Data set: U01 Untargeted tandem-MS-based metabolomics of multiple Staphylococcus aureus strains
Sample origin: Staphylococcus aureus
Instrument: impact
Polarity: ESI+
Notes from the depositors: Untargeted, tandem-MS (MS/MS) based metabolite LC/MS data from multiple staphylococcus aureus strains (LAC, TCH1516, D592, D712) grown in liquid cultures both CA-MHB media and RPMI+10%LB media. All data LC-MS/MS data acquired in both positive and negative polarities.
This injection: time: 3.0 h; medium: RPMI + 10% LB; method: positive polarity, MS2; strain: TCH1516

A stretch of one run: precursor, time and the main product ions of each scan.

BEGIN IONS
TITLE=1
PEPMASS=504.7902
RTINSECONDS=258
86.093 11
110.071 15
120.076 10
136.076 18
181.094 9
183.094 8
185.165 14
197.127 12
198.127 20
199.103 15
213.087 16
213.123 9
215.139 9
226.120 52
227.123 13
229.096 21
229.151 11
230.112 100
231.118 10
235.109 10
242.149 10
243.140 12
261.120 8
273.160 12
325.183 17
339.202 41
351.659 9
353.182 8
355.161 12
371.195 9
394.249 9
410.273 12
438.269 17
450.240 10
468.247 31
469.252 8
END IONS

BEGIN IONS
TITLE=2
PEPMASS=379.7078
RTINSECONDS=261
84.046 6
102.055 5
116.068 3
118.087 4
120.081 22
141.104 9
143.118 22
146.099 3
169.097 13
169.135 10
171.114 14
174.129 4
183.113 22
197.128 12
199.107 29
200.110 5
211.106 3
217.133 100
218.137 12
227.103 31
228.107 4
229.117 19
245.127 37
245.163 5
246.135 3
247.133 3
268.165 13
269.171 4
270.158 3
273.160 5
298.154 4
316.166 6
326.169 4
344.181 13
345.187 4
374.173 4
END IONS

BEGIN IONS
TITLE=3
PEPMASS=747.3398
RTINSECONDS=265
129.104 3
147.112 8
211.145 2
212.904 2
215.141 2
217.133 5
226.119 2
226.156 9
227.158 2
229.156 4
232.066 6
244.165 79
245.132 4
245.167 10
260.057 3
329.116 6
330.115 2
357.113 29
358.114 6
360.185 2
391.233 2
428.215 3
488.290 5
504.177 3
619.332 2
622.027 2
745.354 2
745.393 2
747.339 100
END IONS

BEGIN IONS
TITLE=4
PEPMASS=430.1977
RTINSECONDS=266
129.102 7
173.126 12
183.160 7
184.152 6
195.076 8
217.139 9
220.129 6
221.106 11
235.106 9
241.081 7
251.128 8
252.106 7
260.132 9
261.124 12
270.127 8
287.158 10
309.158 7
310.159 36
310.210 6
310.663 8
316.140 25
323.132 9
330.138 10
357.240 6
365.190 9
380.664 100
381.163 34
383.191 12
407.192 8
407.694 9
423.187 19
430.197 25
END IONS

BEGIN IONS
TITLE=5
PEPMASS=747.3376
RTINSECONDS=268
116.068 3
129.101 8
130.088 3
147.114 12
197.125 3
211.143 4
217.133 5
218.131 2
226.154 11
229.156 7
230.108 2
232.062 5
233.139 2
244.165 80
245.170 10
260.061 6
301.120 3
312.189 3
326.202 2
329.114 4
329.181 2
331.164 3
357.112 25
358.114 4
360.192 3
361.189 3
392.238 2
427.234 3
428.216 3
488.288 5
504.179 5
505.193 2
567.263 2
635.325 2
705.970 3
747.336 100
END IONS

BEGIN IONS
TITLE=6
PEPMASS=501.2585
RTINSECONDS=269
120.080 16
127.084 6
133.058 8
136.076 17
155.083 49
173.128 12
183.149 30
184.152 6
204.137 5
213.086 32
214.093 5
215.135 10
217.138 10
226.117 7
229.093 6
229.154 8
230.113 100
231.116 9
233.128 17
234.132 6
240.167 12
245.131 19
252.136 19
261.126 20
262.129 5
269.160 5
301.189 12
302.146 7
329.186 7
337.219 35
340.161 8
365.217 10
387.204 6
399.198 10
408.195 9
476.251 8
END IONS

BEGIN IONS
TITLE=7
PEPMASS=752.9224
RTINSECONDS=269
173.129 8
198.123 5
215.139 100
216.143 13
226.118 27
227.121 5
230.113 8
308.199 8
312.172 5
316.188 18
331.163 6
340.161 39
341.162 8
391.235 6
409.243 8
425.254 15
426.244 5
426.271 5
453.247 38
454.244 11
522.263 7
523.265 7
537.305 10
538.306 6
540.276 9
541.286 7
610.357 6
620.340 9
625.372 6
635.353 19
636.346 10
637.341 5
638.354 24
639.359 7
653.361 28
654.364 10
END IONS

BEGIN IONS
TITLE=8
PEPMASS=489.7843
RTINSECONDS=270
86.096 4
107.059 5
115.090 6
116.070 14
134.070 19
135.055 6
173.129 38
178.097 7
183.144 7
195.113 6
198.127 6
200.135 5
201.124 9
202.124 5
206.092 10
215.111 5
226.075 6
226.119 49
227.124 12
229.154 100
230.159 11
241.196 4
243.108 18
247.153 17
275.151 11
312.159 4
323.159 5
326.206 54
327.203 7
340.164 60
341.163 11
425.258 13
426.247 6
437.218 8
453.247 21
454.249 11
END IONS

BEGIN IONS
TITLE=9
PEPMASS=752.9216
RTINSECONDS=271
173.129 6
215.138 100
216.142 13
226.118 24
227.123 4
230.115 5
308.197 8
312.168 4
316.188 13
331.159 4
340.162 50
341.164 8
357.187 5
391.233 6
409.245 6
425.251 10
426.241 5
436.216 4
453.246 35
454.249 10
522.270 9
523.266 6
537.299 11
540.275 7
541.296 5
550.292 4
610.355 5
618.328 4
620.341 7
625.365 4
635.352 11
636.347 7
638.348 22
639.353 9
653.363 22
654.365 8
END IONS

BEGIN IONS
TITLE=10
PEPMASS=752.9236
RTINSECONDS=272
115.088 4
173.127 6
198.123 4
211.144 4
215.138 100
216.141 11
226.119 28
230.111 8
308.194 7
316.187 10
331.164 5
340.162 42
341.165 7
357.187 4
391.233 5
409.243 7
425.251 12
426.241 4
453.244 26
454.246 9
522.262 10
523.269 7
537.299 11
538.305 4
540.271 8
541.292 5
610.353 7
620.339 9
625.365 4
635.348 10
636.342 10
637.344 5
638.347 21
639.354 9
653.363 23
654.367 12
END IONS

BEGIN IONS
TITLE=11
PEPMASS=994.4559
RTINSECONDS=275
230.078 6
233.130 29
261.123 74
262.126 12
276.134 6
279.131 8
358.136 27
359.119 14
376.187 100
377.189 16
460.181 5
477.211 8
478.194 6
488.188 9
489.269 18
490.271 8
505.205 34
506.195 20
521.281 6
573.262 11
574.253 6
584.231 9
590.297 14
591.279 19
592.280 5
600.286 5
601.264 20
602.260 8
618.286 64
619.274 61
620.278 21
715.345 6
878.402 16
879.395 24
880.399 11
994.453 47
END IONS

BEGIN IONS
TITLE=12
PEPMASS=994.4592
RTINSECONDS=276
229.155 7
233.128 31
247.103 12
261.123 79
262.129 13
279.137 9
331.129 7
358.134 29
359.120 12
374.206 8
376.187 100
377.190 26
389.217 6
478.201 8
488.177 11
489.169 6
489.270 31
505.201 27
506.188 27
507.186 10
508.237 7
573.272 8
584.233 9
590.297 18
591.276 17
601.264 19
602.263 9
618.290 53
619.278 67
620.273 19
715.338 8
716.329 10
878.401 19
879.387 24
880.387 11
994.455 51
END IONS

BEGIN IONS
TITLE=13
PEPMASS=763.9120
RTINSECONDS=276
173.126 19
197.128 8
198.123 9
201.127 13
212.100 8
213.158 8
215.139 100
226.119 39
230.115 10
243.106 8
244.132 11
310.210 8
316.185 25
325.184 7
331.158 12
340.159 29
341.156 9
357.212 65
409.292 10
425.248 16
426.230 11
453.249 29
523.237 8
553.330 20
554.337 12
557.283 9
620.333 8
635.352 7
636.345 9
638.346 12
653.362 18
654.365 11
655.355 17
663.851 30
664.348 25
664.862 14
END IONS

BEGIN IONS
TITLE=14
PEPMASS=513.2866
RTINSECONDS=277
98.061 3
120.080 22
126.054 5
148.059 4
167.118 7
171.149 28
181.097 6
195.112 15
196.115 3
199.145 6
208.107 3
209.092 7
214.139 3
217.133 30
218.137 4
227.104 7
233.165 6
242.151 3
245.115 100
246.121 10
261.160 3
306.145 3
314.186 4
342.181 42
343.187 7
355.164 4
358.212 13
359.212 3
375.239 6
427.271 20
428.272 5
455.265 37
456.269 11
472.292 19
473.294 4
486.272 8
END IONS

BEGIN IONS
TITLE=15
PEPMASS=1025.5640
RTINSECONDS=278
199.144 2
245.114 6
342.181 8
355.162 4
356.150 2
373.172 6
427.271 2
455.265 11
456.269 3
472.293 3
486.266 3
555.330 3
583.325 31
584.328 10
653.403 9
654.407 3
682.394 5
730.377 3
781.459 44
782.463 18
783.466 4
810.405 3
827.429 100
828.433 43
829.433 10
1025.558 69
END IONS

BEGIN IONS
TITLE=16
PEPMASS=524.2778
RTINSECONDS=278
120.081 23
126.054 15
167.120 15
171.149 81
172.154 8
181.095 9
183.151 5
195.113 20
199.143 25
209.093 14
217.134 34
218.138 9
227.105 5
229.158 8
245.115 100
246.123 11
296.199 5
342.182 35
343.188 7
358.218 11
375.240 9
376.680 42
377.186 12
425.208 74
425.710 41
426.214 13
427.274 16
428.272 11
455.264 49
456.267 9
472.291 20
473.300 5
480.259 10
486.275 14
508.242 22
509.244 9
END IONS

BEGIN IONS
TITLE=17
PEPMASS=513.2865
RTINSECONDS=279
98.060 3
101.071 3
120.080 24
126.055 9
148.060 5
167.118 7
171.149 26
181.097 5
195.112 19
199.144 6
208.108 4
209.091 8
214.139 3
217.134 32
218.137 5
227.103 8
233.165 6
242.148 3
245.115 100
246.121 11
261.159 3
314.186 4
330.216 4
342.181 43
343.185 8
355.161 5
358.212 13
359.212 4
375.239 5
427.271 21
428.273 5
455.265 37
456.269 10
472.292 16
473.293 5
486.269 6
END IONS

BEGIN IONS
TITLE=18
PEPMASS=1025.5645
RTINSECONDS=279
245.114 5
342.181 9
355.159 4
356.148 3
373.171 6
427.269 2
455.266 9
456.270 2
472.294 3
486.271 2
555.333 3
583.323 30
584.328 10
653.402 9
654.403 3
682.395 4
730.373 2
781.459 42
782.461 17
783.466 4
827.426 100
828.430 42
829.435 10
1025.560 66
END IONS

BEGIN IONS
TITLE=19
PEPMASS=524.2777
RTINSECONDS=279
120.079 28
126.059 7
155.082 9
169.134 15
171.149 66
195.111 17
199.140 17
217.134 30
229.153 51
230.156 9
245.114 100
246.115 13
314.191 8
342.177 44
343.183 9
355.161 9
358.216 16
376.677 21
393.222 7
395.155 10
425.208 65
425.708 46
427.270 23
455.264 21
456.269 12
472.287 18
473.294 7
480.255 13
481.280 10
486.267 18
508.234 25
509.247 10
END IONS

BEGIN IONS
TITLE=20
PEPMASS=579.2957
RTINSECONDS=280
86.092 4
120.079 4
132.102 8
167.084 11
167.115 4
169.096 7
171.147 6
183.154 10
184.105 6
185.095 8
201.122 4
207.113 4
211.146 4
212.100 17
229.154 100
230.155 11
235.108 6
238.117 9
245.119 5
309.141 12
310.142 5
326.208 5
337.224 5
343.198 5
385.184 8
387.186 5
401.186 4
419.190 7
437.174 5
440.250 6
449.200 5
456.276 4
498.200 5
516.206 5
534.218 23
535.223 8
END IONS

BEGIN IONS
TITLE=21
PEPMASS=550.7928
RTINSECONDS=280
120.080 3
127.086 4
133.059 7
136.076 34
137.078 3
155.081 30
156.085 3
183.148 29
184.150 3
211.144 3
213.087 21
217.132 25
218.138 3
224.138 3
230.114 100
231.117 12
235.144 21
240.170 9
245.129 18
246.132 3
252.133 18
253.135 3
261.122 4
263.139 11
268.167 3
337.223 47
338.225 12
342.179 4
360.190 3
365.219 25
366.222 4
371.207 3
399.201 8
462.267 3
484.290 5
512.281 3
END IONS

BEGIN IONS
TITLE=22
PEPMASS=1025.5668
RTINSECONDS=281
199.144 2
245.113 5
342.182 8
355.159 5
356.148 2
373.170 6
427.272 2
455.265 11
456.266 3
472.290 4
486.265 2
540.315 3
555.331 3
583.320 31
584.326 10
585.329 3
653.403 7
654.399 4
682.394 4
753.459 2
781.459 45
782.462 16
783.466 5
810.403 3
827.428 100
828.432 43
829.435 12
1025.564 62
END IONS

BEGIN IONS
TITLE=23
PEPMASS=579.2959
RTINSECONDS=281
110.074 15
116.072 8
120.081 13
136.076 11
155.096 7
167.078 9
169.098 7
183.148 12
184.108 13
191.063 8
195.075 8
199.106 7
203.101 15
207.112 7
212.101 18
217.135 9
229.154 100
230.110 6
230.159 14
235.112 8
245.119 7
252.134 10
256.128 8
286.116 7
288.116 13
309.147 7
314.164 8
323.159 7
326.206 8
342.190 8
365.220 7
401.171 7
440.254 6
516.223 11
533.270 7
534.221 16
END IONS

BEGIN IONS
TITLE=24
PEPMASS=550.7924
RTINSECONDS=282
120.080 3
127.086 3
133.060 8
136.075 28
155.081 29
156.083 3
183.149 34
184.152 4
211.142 3
213.087 23
217.134 23
218.132 3
224.136 3
230.113 100
231.115 11
233.128 3
235.143 21
236.146 6
240.169 8
245.126 18
246.133 3
252.133 19
253.134 3
261.121 2
263.137 12
269.160 4
302.148 4
337.222 41
338.225 7
342.181 4
360.192 3
365.218 23
366.220 4
399.201 12
484.292 3
512.287 3
END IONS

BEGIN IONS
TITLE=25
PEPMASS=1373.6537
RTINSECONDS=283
212.103 12
229.154 24
230.154 3
343.197 3
440.250 71
441.252 15
534.216 9
535.223 3
553.335 12
601.261 3
603.266 4
605.262 3
619.268 4
619.307 3
647.304 6
648.304 3
706.308 3
718.343 4
755.387 5
756.393 3
821.338 10
822.335 7
833.373 3
906.418 7
907.411 4
916.401 17
917.403 6
918.410 3
934.414 73
935.415 37
936.427 9
1086.552 6
1145.508 8
1146.518 6
1356.634 3
1373.652 100
END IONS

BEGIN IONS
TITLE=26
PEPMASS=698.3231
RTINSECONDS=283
120.079 4
145.100 2
157.094 4
167.081 5
171.076 9
183.147 5
184.109 4
185.092 5
189.087 11
212.102 14
213.107 3
217.082 36
218.085 8
229.155 100
230.157 11
264.136 3
288.119 11
304.167 2
309.144 8
314.145 6
343.201 3
365.177 3
401.188 3
419.189 3
423.221 3
440.249 15
441.248 4
462.232 6
516.213 4
534.218 13
535.219 5
535.763 3
554.764 9
555.259 5
575.317 4
647.307 4
END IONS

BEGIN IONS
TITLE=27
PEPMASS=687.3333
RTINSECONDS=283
157.097 3
167.082 11
169.097 2
171.076 3
183.150 4
184.109 6
185.095 5
189.087 6
195.076 4
207.112 3
212.102 19
213.107 3
217.082 26
229.154 100
230.158 13
235.108 3
288.121 8
309.145 9
312.120 4
314.146 4
326.170 3
332.159 2
343.198 4
350.133 3
385.174 3
419.190 4
423.223 3
440.249 11
441.255 3
498.196 2
516.207 6
534.219 19
535.221 5
605.256 3
619.308 4
647.301 6
END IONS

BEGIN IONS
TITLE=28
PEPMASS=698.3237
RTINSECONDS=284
121.081 3
157.098 4
167.082 6
171.077 7
183.147 7
185.091 6
189.089 10
212.104 11
217.082 39
218.084 6
229.115 3
229.154 100
230.159 14
267.130 3
288.116 7
309.148 8
314.154 4
326.171 3
343.195 4
350.133 3
385.174 4
401.181 3
440.247 12
441.240 3
454.192 3
462.231 7
472.204 3
516.204 4
534.218 12
535.215 5
554.774 5
555.259 4
576.322 3
590.783 4
619.308 3
647.300 3
END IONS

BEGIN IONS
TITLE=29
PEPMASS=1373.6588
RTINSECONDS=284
212.104 10
229.156 24
230.159 7
343.200 5
440.250 76
441.254 15
498.207 3
516.213 3
534.217 13
535.220 4
553.331 11
619.275 4
620.271 4
647.305 8
668.361 3
706.317 4
755.388 5
803.328 7
821.329 10
822.333 5
898.392 3
902.474 3
906.430 6
907.420 8
916.386 11
917.379 4
934.280 3
934.412 67
935.417 35
936.411 9
1086.549 6
1087.552 3
1145.505 10
1146.507 6
1356.645 3
1373.652 100
END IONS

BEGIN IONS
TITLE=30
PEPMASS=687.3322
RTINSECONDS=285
120.079 4
157.097 5
167.082 10
171.077 4
183.150 6
184.105 4
185.090 8
189.087 9
195.075 4
212.103 23
213.118 5
217.082 30
218.085 4
229.155 100
230.158 13
235.107 3
288.120 8
304.167 4
309.148 10
312.119 4
314.147 5
326.170 3
343.195 3
385.177 3
401.199 3
419.194 3
440.251 11
441.253 3
498.195 4
516.207 4
534.222 21
535.230 11
601.275 3
605.260 5
619.305 3
647.302 7
END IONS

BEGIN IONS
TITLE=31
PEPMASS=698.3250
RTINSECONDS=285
171.076 6
183.148 6
184.150 6
185.095 11
189.090 11
195.078 6
211.148 6
212.104 26
215.138 10
217.084 28
218.086 7
229.155 100
230.164 14
231.164 6
244.122 5
270.110 5
310.099 6
314.162 6
323.210 5
343.197 12
355.162 6
365.180 7
389.217 5
428.214 6
440.248 13
462.234 7
534.216 12
535.219 6
554.766 12
584.247 7
590.288 6
591.285 6
601.255 6
619.319 5
647.291 6
662.198 11
END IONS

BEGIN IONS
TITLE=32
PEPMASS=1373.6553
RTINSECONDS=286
185.089 9
201.126 6
212.107 10
229.154 38
332.162 7
340.120 6
440.254 76
441.249 22
442.246 6
473.199 6
534.209 19
535.222 8
551.243 6
553.330 19
619.268 8
620.278 7
625.252 8
647.286 10
671.258 6
755.383 7
801.348 6
821.324 10
906.427 6
916.419 21
917.410 10
934.413 75
935.422 41
936.421 14
937.416 9
1031.466 6
1086.538 10
1087.540 10
1145.508 13
1146.530 7
1356.628 6
1373.649 100
END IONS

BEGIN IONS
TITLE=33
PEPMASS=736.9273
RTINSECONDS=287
116.071 9
120.079 3
187.114 3
195.076 3
195.114 4
197.128 3
198.130 5
200.142 9
211.140 3
213.123 100
213.167 3
214.127 13
215.135 5
217.133 9
228.138 8
229.154 14
230.115 4
244.127 7
245.128 16
263.137 5
308.200 7
326.208 3
360.191 10
361.198 4
410.214 4
410.251 4
440.252 6
441.251 3
523.265 4
537.297 4
620.340 8
621.343 3
622.036 4
638.347 9
640.217 3
735.332 3
END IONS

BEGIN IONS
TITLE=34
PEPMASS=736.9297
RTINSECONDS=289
116.070 6
136.077 12
169.133 6
185.164 13
200.141 10
213.124 100
213.160 11
214.130 22
215.132 5
217.086 5
217.133 35
218.137 11
229.114 5
229.157 7
230.113 10
245.130 68
261.126 11
263.143 6
264.143 5
312.191 5
326.212 10
360.191 27
361.192 14
362.203 5
376.224 8
408.195 8
409.197 6
428.221 6
473.280 12
523.249 13
524.269 5
620.336 7
638.363 5
640.220 7
689.283 5
735.411 10
END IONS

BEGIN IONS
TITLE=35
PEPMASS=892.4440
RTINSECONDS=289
133.065 6
144.073 9
168.069 7
195.117 7
197.128 7
203.077 6
215.141 8
222.125 10
226.119 15
229.158 15
245.129 12
278.149 11
288.186 7
296.161 6
326.210 13
331.158 12
346.153 16
356.230 7
428.214 100
429.215 36
442.251 7
474.208 12
507.261 7
521.780 6
526.287 6
527.274 9
542.814 6
575.285 9
643.318 18
657.353 7
673.327 12
684.354 24
685.375 10
698.385 7
710.790 7
890.396 10
END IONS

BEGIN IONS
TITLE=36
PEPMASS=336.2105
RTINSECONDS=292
86.093 9
98.060 8
99.061 3
103.043 3
103.054 4
110.110 3
120.080 100
121.083 17
126.054 23
132.103 9
133.106 4
135.106 5
167.120 14
168.118 2
169.141 5
171.149 67
172.116 3
172.154 11
175.065 3
182.118 11
184.130 3
195.076 4
195.113 31
197.124 6
199.144 30
200.140 5
217.135 34
218.068 3
218.134 4
245.124 10
252.206 4
263.136 8
279.168 15
294.178 11
296.190 3
302.914 2
END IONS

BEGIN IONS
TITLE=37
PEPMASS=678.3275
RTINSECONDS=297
157.095 10
167.082 21
185.092 11
199.073 25
212.106 22
213.127 12
215.135 9
229.156 100
230.150 10
235.118 8
240.144 9
270.114 7
286.157 9
298.179 7
309.147 20
314.147 22
327.176 7
354.169 7
367.159 8
370.114 7
395.193 8
401.178 9
412.220 7
440.251 15
455.712 9
456.206 9
470.209 9
475.286 9
482.221 7
534.215 40
535.222 18
555.251 7
584.258 8
619.314 8
628.290 9
647.293 11
END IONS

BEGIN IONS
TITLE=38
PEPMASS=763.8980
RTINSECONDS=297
130.052 3
140.066 4
147.077 10
183.113 3
183.152 8
211.146 5
217.131 3
226.111 4
227.102 9
229.154 7
230.110 12
235.145 8
244.129 100
245.133 17
246.137 4
253.129 3
263.137 7
326.167 3
326.215 4
337.224 18
338.225 4
339.214 3
360.190 12
361.192 3
365.218 20
367.198 4
385.205 4
395.192 5
528.284 4
577.305 4
594.335 3
609.340 5
610.337 3
634.342 3
656.323 11
657.321 5
END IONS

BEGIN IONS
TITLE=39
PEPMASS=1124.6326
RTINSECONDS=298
199.143 2
342.180 7
344.181 11
427.270 2
454.230 4
455.263 12
456.265 3
472.239 11
472.288 3
486.271 2
540.320 2
555.328 3
583.321 35
584.325 13
585.326 4
653.401 10
654.402 4
682.393 5
753.464 2
781.459 55
782.462 24
783.464 6
827.429 3
829.441 2
909.474 3
926.496 100
927.498 53
928.502 15
929.507 3
1124.631 100
END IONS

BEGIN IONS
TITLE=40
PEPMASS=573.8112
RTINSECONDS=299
120.080 21
126.055 9
167.120 11
171.149 76
195.113 15
199.108 39
199.143 24
217.134 27
218.136 9
227.103 44
228.108 7
229.118 18
245.128 46
246.133 7
247.130 8
292.167 8
342.180 38
343.179 7
344.182 42
345.182 8
358.210 12
425.209 11
426.217 31
426.718 13
427.270 19
455.266 41
456.268 19
472.290 28
473.293 9
474.742 100
475.244 45
475.742 18
486.271 13
508.240 7
555.327 11
566.300 8
END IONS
